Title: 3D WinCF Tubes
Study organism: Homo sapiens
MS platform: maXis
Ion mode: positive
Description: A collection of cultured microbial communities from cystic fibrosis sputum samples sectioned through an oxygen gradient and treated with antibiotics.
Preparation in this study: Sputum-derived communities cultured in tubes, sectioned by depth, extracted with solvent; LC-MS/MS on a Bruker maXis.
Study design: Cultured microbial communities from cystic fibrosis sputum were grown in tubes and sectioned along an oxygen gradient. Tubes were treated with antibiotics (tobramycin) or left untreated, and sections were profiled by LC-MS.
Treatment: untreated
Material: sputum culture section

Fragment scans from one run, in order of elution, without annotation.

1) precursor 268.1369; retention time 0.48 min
M/Z | 80.0715 | 86.0604 | 86.0936 | 94.0369 | 106.0463 | 110.0313 | 110.0654 | 114.0509 | 119.0350 | 120.0161 | 121.0631 | 122.0654 | 132.0985 | 137.0436 | 138.0428 | 138.0871 | 153.0361 | 153.0559
I(rel) | 66 | 65 | 89 | 63 | 72 | 99 | 64 | 74 | 115 | 68 | 255 | 68 | 73 | 1000 | 116 | 64 | 72 | 65

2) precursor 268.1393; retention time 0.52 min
M/Z | 86.0964 | 94.0377 | 98.9806 | 103.0523 | 109.0500 | 110.0362 | 112.0577 | 119.0287 | 121.0633 | 122.0646 | 132.1000 | 137.0444 | 138.0899 | 139.0482 | 141.0605 | 152.0585 | 216.9882
I(rel) | 138 | 111 | 81 | 203 | 143 | 65 | 97 | 134 | 1000 | 73 | 92 | 707 | 95 | 52 | 60 | 92 | 97

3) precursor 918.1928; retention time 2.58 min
M/Z | 127.0483 | 156.0166 | 174.0418 | 204.0823 | 298.0902 | 305.0496 | 312.1278 | 348.0728 | 440.0832 | 557.1400 | 570.2530 | 571.2313 | 682.6135 | 684.3077 | 767.1523 | 769.1403 | 815.6077 | 835.8459
I(rel) | 679 | 619 | 1000 | 690 | 667 | 655 | 619 | 655 | 607 | 690 | 726 | 655 | 619 | 619 | 726 | 750 | 774 | 667

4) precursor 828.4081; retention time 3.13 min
M/Z | 80.9724 | 86.1195 | 101.0622 | 226.1179 | 242.1461 | 244.0871 | 314.0623 | 341.1343 | 341.2147 | 392.1516 | 455.2365 | 488.1939 | 489.1878 | 490.2031 | 503.7518 | 588.2773 | 692.3284 | 720.7333
I(rel) | 137 | 142 | 144 | 234 | 248 | 254 | 137 | 206 | 193 | 137 | 137 | 1000 | 305 | 137 | 137 | 181 | 137 | 155

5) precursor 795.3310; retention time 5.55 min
M/Z | 103.1190 | 234.0218 | 291.0312 | 318.8611 | 355.0313 | 361.0685 | 409.1621 | 410.1641 | 411.3031 | 412.7517 | 443.8736 | 476.2566 | 484.0362 | 485.9799 | 503.9348 | 550.1164 | 590.0797 | 651.6392
I(rel) | 119 | 110 | 112 | 116 | 89 | 96 | 1000 | 170 | 92 | 118 | 94 | 112 | 118 | 87 | 112 | 89 | 116 | 92

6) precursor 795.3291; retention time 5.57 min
M/Z | 87.0389 | 128.9510 | 173.0989 | 347.1573 | 408.2409 | 409.1597 | 409.2328 | 410.1611 | 411.1793 | 422.8938 | 424.7313 | 426.1458 | 426.9669 | 539.0342 | 607.4890 | 619.0724 | 659.1304 | 693.1606
I(rel) | 156 | 138 | 131 | 120 | 111 | 1000 | 115 | 601 | 147 | 115 | 126 | 106 | 131 | 124 | 113 | 115 | 108 | 124

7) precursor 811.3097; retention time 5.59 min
M/Z | 126.9454 | 168.0417 | 184.0728 | 186.0840 | 196.8575 | 231.1026 | 320.8238 | 384.7862 | 407.9882 | 411.1744 | 423.2743 | 424.8503 | 425.1320 | 426.1349 | 427.1415 | 433.2667 | 537.2407 | 658.0340
I(rel) | 112 | 121 | 150 | 139 | 139 | 123 | 112 | 141 | 119 | 137 | 117 | 132 | 1000 | 343 | 233 | 132 | 123 | 114

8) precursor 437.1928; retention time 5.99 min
M/Z | 118.0104 | 120.0840 | 135.0074 | 145.0504 | 147.0299 | 184.0752 | 185.0768 | 195.1072 | 271.9372 | 275.0934 | 276.8634 | 296.8837 | 303.1295 | 329.7657 | 351.9858 | 353.2176 | 355.2530 | 437.1961
I(rel) | 160 | 139 | 91 | 131 | 82 | 108 | 116 | 95 | 112 | 84 | 105 | 82 | 139 | 103 | 105 | 125 | 89 | 1000

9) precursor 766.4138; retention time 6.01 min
M/Z | 257.1051 | 281.0268 | 287.1987 | 295.1940 | 314.2954 | 352.2064 | 385.3131 | 437.1915 | 437.2574 | 438.1974 | 438.7212 | 438.9002 | 474.9438 | 562.4244 | 583.0708 | 613.0734 | 645.0096 | 678.8438
I(rel) | 90 | 85 | 90 | 87 | 83 | 260 | 116 | 1000 | 88 | 579 | 101 | 90 | 98 | 95 | 87 | 85 | 85 | 87

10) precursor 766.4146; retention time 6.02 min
M/Z | 97.9867 | 256.0641 | 336.2194 | 342.8640 | 352.2181 | 389.1353 | 414.8637 | 437.1931 | 438.1970 | 439.1960 | 450.1455 | 451.8722 | 500.8351 | 554.8325 | 576.9006 | 578.5309 | 578.6638 | 608.3581
I(rel) | 73 | 84 | 117 | 98 | 158 | 84 | 69 | 1000 | 456 | 67 | 64 | 75 | 66 | 82 | 73 | 71 | 66 | 86

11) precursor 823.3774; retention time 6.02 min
M/Z | 102.0903 | 119.0885 | 184.0723 | 247.2410 | 288.1398 | 409.1698 | 417.2357 | 437.1936 | 438.1951 | 439.2006 | 458.8757 | 462.9686 | 492.7447 | 549.7916 | 703.8329 | 715.1056 | 752.6973 | 764.2324
I(rel) | 60 | 80 | 58 | 75 | 88 | 107 | 63 | 1000 | 153 | 110 | 61 | 69 | 61 | 62 | 71 | 70 | 67 | 67

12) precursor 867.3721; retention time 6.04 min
M/Z | 119.0862 | 338.9583 | 437.1924 | 453.1660 | 454.1668 | 454.2388 | 455.1691 | 455.2207 | 456.1709
I(rel) | 43 | 46 | 78 | 1000 | 243 | 44 | 147 | 53 | 57
